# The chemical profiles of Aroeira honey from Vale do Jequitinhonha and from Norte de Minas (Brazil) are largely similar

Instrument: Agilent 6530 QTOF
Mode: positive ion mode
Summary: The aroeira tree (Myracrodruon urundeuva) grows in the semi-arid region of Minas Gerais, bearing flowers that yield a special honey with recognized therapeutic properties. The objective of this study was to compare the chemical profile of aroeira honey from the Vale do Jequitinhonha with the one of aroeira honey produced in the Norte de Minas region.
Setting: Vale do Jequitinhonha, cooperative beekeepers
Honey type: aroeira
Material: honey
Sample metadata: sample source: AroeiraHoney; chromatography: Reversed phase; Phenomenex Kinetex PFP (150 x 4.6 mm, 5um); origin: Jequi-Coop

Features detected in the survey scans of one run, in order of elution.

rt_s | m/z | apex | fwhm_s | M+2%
639 | 189.052 | 1.6e3 | 4 | -
639 | 150.092 | 1.6e3 | 5 | -
639 | 265.022 | 1.5e3 | 14 | -
639 | 167.067 | 1.3e3 | 8 | -
639 | 280.098 | 1.1e3 | 3 | -
639 | 305.154 | 1.0e3 | 5 | -
639 | 356.176 | 1.9e3 | 8 | -
639 | 146.060 | 1.9e3 | 6 | -
639 | 517.226 | 1.8e3 | 5 | -
639 | 306.182 | 1.2e3 | 3 | -
639 | 273.182 | 1.1e3 | 6 | -
639 | 177.020 | 9.5e2 | 3 | -
640 | 345.150 | 1.3e3 | 3 | -
640 | 383.151 | 1.1e3 | 3 | -
640 | 289.159 | 1.0e3 | 5 | -
640 | 289.091 | 9.5e2 | 8 | -
640 | 393.295 | 1.6e3 | 6 | -
641 | 371.128 | 1.6e3 | 5 | -
641 | 214.061 | 1.1e3 | 5 | -
641 | 348.119 | 1.0e3 | 4 | -
641 | 144.102 | 9.6e2 | 12 | -
641 | 379.100 | 1.1e3 | 6 | -
641 | 134.894 | 1.1e3 | 12 | -
641 | 287.144 | 1.0e3 | 4 | -
642 | 303.144 | 1.6e3 | 12 | -
642 | 149.114 | 1.0e3 | 4 | -
642 | 151.110 | 1.5e3 | 5 | -
642 | 118.041 | 1.4e3 | 5 | -
642 | 126.967 | 1.4e3 | 12 | -
643 | 314.129 | 3.4e3 | 5 | -
643 | 151.075 | 3.2e3 | 6 | -
643 | 438.238 | 3.2e3 | 4 | -
643 | 263.089 | 1.8e3 | 5 | -
643 | 943.991 | 1.5e3 | 29 | -
643 | 421.157 | 1.5e3 | 4 | -
643 | 174.090 | 1.5e3 | 5 | -
643 | 107.050 | 1.2e3 | 8 | -
643 | 108.057 | 1.1e3 | 3 | -
643 | 547.331 | 1.1e3 | 4 | -
643 | 211.028 | 1.1e3 | 9 | -
643 | 103.053 | 1.1e3 | 5 | -
643 | 279.119 | 1.0e3 | 10 | -
643 | 109.011 | 9.9e2 | 4 | -
643 | 281.034 | 3.5e3 | 5 | -
643 | 135.043 | 3.4e3 | 7 | -
643 | 369.147 | 3.1e3 | 6 | -
643 | 383.123 | 2.4e3 | 5 | -
643 | 134.070 | 2.3e3 | 4 | -
643 | 179.070 | 2.1e3 | 13 | -
643 | 135.080 | 2.0e3 | 5 | -
643 | 190.048 | 2.0e3 | 3 | -
643 | 210.123 | 1.3e3 | 3 | -
643 | 564.357 | 1.2e3 | 5 | -
643 | 266.057 | 1.1e3 | 3 | -
643 | 287.112 | 1.1e3 | 5 | -
643 | 547.202 | 9.8e2 | 7 | -
644 | 219.059 | 3.1e3 | 4 | -
644 | 161.059 | 2.1e3 | 21 | -
644 | 324.136 | 1.6e3 | 4 | -
644 | 119.049 | 1.5e3 | 6 | -
644 | 265.055 | 3.1e3 | 4 | -
644 | 350.106 | 1.4e3 | 7 | -
644 | 313.176 | 1.3e3 | 3 | -
644 | 213.047 | 1.2e3 | 5 | -
644 | 292.986 | 1.1e3 | 5 | -
644 | 346.129 | 1.0e3 | 5 | -
645 | 279.158 | 1.7e3 | 28 | -
645 | 189.064 | 1.6e3 | 5 | -
645 | 333.004 | 1.6e3 | 4 | -
645 | 256.109 | 1.0e3 | 4 | -
645 | 133.101 | 9.5e2 | 10 | -
645 | 334.157 | 9.5e2 | 18 | -
646 | 148.076 | 1.2e3 | 8 | -
646 | 281.096 | 1.2e3 | 6 | -
646 | 163.040 | 1.1e3 | 4 | -
646 | 363.131 | 2.0e3 | 5 | -
646 | 136.110 | 1.5e3 | 4 | -
646 | 141.956 | 1.0e3 | 7 | -
647 | 118.065 | 2.4e3 | 5 | -
647 | 158.059 | 2.2e3 | 5 | -
647 | 285.125 | 1.8e3 | 9 | -
647 | 176.070 | 1.6e3 | 5 | -
647 | 373.181 | 1.6e3 | 4 | -
647 | 223.095 | 1.5e3 | 11 | -
647 | 280.098 | 1.5e3 | 4 | -
647 | 109.029 | 1.4e3 | 8 | -
647 | 265.026 | 1.0e3 | 4 | -
647 | 287.104 | 1.0e3 | 7 | -
647 | 363.135 | 2.1e3 | 6 | -
647 | 371.127 | 2.0e3 | 6 | -
647 | 112.955 | 1.9e3 | 31 | -
647 | 373.185 | 1.6e3 | 4 | -
647 | 263.117 | 1.0e3 | 10 | -
648 | 165.055 | 1.9e3 | 9 | -
648 | 159.083 | 1.1e3 | 15 | -
648 | 183.104 | 1.0e3 | 4 | -
648 | 125.095 | 1.0e3 | 6 | -
649 | 137.061 | 1.4e3 | 7 | -
649 | 116.978 | 1.1e3 | 8 | -
649 | 162.113 | 1.0e3 | 10 | -
649 | 145.075 | 1.8e3 | 13 | -
649 | 116.932 | 1.3e3 | 19 | -
650 | 150.091 | 2.4e3 | 4 | -
650 | 105.070 | 2.3e3 | 19 | -
650 | 188.072 | 1.0e3 | 4 | -
650 | 205.122 | 3.7e3 | 5 | -
650 | 177.126 | 1.8e3 | 5 | -
650 | 239.090 | 1.7e3 | 8 | -
650 | 441.802 | 1.4e3 | 35 | -
650 | 139.074 | 1.4e3 | 21 | -
650 | 441.296 | 1.2e3 | 3 | -
650 | 111.009 | 1.1e3 | 16 | -
650 | 153.137 | 9.8e2 | 6 | -
651 | 163.112 | 2.2e3 | 5 | -
651 | 307.086 | 1.9e3 | 4 | -
651 | 285.123 | 1.4e3 | 10 | -
651 | 245.075 | 1.2e3 | 4 | -
651 | 339.136 | 1.1e3 | 6 | -
651 | 181.120 | 1.1e3 | 4 | -
651 | 329.171 | 2.5e3 | 59 | -
651 | 271.116 | 2.1e3 | 8 | -
651 | 145.101 | 1.0e3 | 6 | -
652 | 267.113 | 3.2e3 | 24 | -
652 | 111.080 | 2.5e3 | 4 | -
652 | 271.113 | 1.8e3 | 11 | -
652 | 137.096 | 1.6e3 | 21 | -
652 | 353.155 | 1.4e3 | 13 | -
652 | 477.822 | 1.1e3 | 46 | -
652 | 363.111 | 1.1e3 | 3 | -
652 | 400.214 | 1.0e3 | 5 | -
652 | 427.098 | 1.6e3 | 6 | -
652 | 135.116 | 1.6e3 | 7 | -
652 | 348.120 | 1.2e3 | 4 | -
652 | 216.979 | 1.0e3 | 12 | -
653 | 170.996 | 1.3e3 | 15 | -
653 | 278.081 | 1.1e3 | 4 | -
653 | 345.150 | 1.3e3 | 10 | -
653 | 289.128 | 1.0e3 | 12 | -
653 | 341.150 | 9.9e2 | 14 | -
654 | 109.074 | 2.0e3 | 11 | -
654 | 217.105 | 1.4e3 | 9 | -
654 | 241.108 | 1.3e3 | 7 | -
654 | 120.953 | 1.2e3 | 19 | -
654 | 309.123 | 1.2e3 | 5 | -
654 | 274.237 | 1.1e3 | 4 | -
654 | 372.220 | 9.8e2 | 9 | -
654 | 365.119 | 2.4e3 | 3 | -
654 | 127.038 | 1.2e3 | 17 | -
654 | 361.141 | 9.9e2 | 8 | -
655 | 381.145 | 3.1e3 | 25 | -
655 | 439.187 | 2.7e3 | 4 | -
655 | 253.104 | 1.8e3 | 6 | -
655 | 132.081 | 1.5e3 | 4 | -
655 | 178.087 | 1.3e3 | 5 | -
655 | 325.213 | 1.1e3 | 5 | -
655 | 257.070 | 1.1e3 | 10 | -
655 | 268.063 | 1.0e3 | 28 | -
655 | 327.139 | 9.9e2 | 9 | -
655 | 275.141 | 9.4e2 | 4 | -
655 | 240.942 | 2.8e3 | 108 | -
655 | 409.090 | 1.2e3 | 11 | -
655 | 369.152 | 1.2e3 | 4 | -
655 | 348.126 | 1.0e3 | 4 | -
656 | 167.107 | 1.2e3 | 12 | -
656 | 399.146 | 1.1e3 | 16 | -
656 | 195.101 | 1.1e3 | 8 | -
656 | 445.796 | 2.4e3 | 65 | -
656 | 137.059 | 1.4e3 | 13 | -
656 | 504.301 | 1.3e3 | 4 | -
656 | 117.111 | 1.0e3 | 16 | -
656 | 103.054 | 9.6e2 | 7 | -
657 | 186.148 | 1.9e3 | 4 | -
657 | 393.298 | 1.8e3 | 12 | -
657 | 317.118 | 1.5e3 | 11 | -
657 | 357.188 | 1.2e3 | 9 | -
657 | 347.203 | 2.4e3 | 14 | -
657 | 315.156 | 2.4e3 | 18 | -
657 | 309.127 | 1.2e3 | 7 | -
657 | 137.964 | 1.2e3 | 21 | -
657 | 125.061 | 1.1e3 | 4 | -
657 | 363.169 | 1.1e3 | 12 | -
657 | 193.050 | 1.1e3 | 10 | -
658 | 613.340 | 4.0e3 | 4 | -
658 | 293.129 | 2.1e3 | 6 | -
658 | 369.150 | 1.8e3 | 6 | -
658 | 282.113 | 1.4e3 | 3 | -
658 | 327.145 | 1.2e3 | 6 | -
658 | 159.083 | 1.2e3 | 12 | -
658 | 133.925 | 1.2e3 | 3 | -
658 | 179.143 | 2.7e3 | 43 | -
658 | 297.240 | 2.5e3 | 76 | -
658 | 318.162 | 1.6e3 | 6 | -
658 | 203.104 | 1.1e3 | 6 | -
658 | 360.177 | 1.1e3 | 9 | -
658 | 401.177 | 1.0e3 | 6 | -
659 | 365.104 | 1.8e3 | 3 | -
659 | 201.123 | 1.6e3 | 24 | -
659 | 308.089 | 1.3e3 | 26 | -
659 | 283.115 | 1.2e3 | 6 | -
659 | 175.112 | 1.1e3 | 7 | -
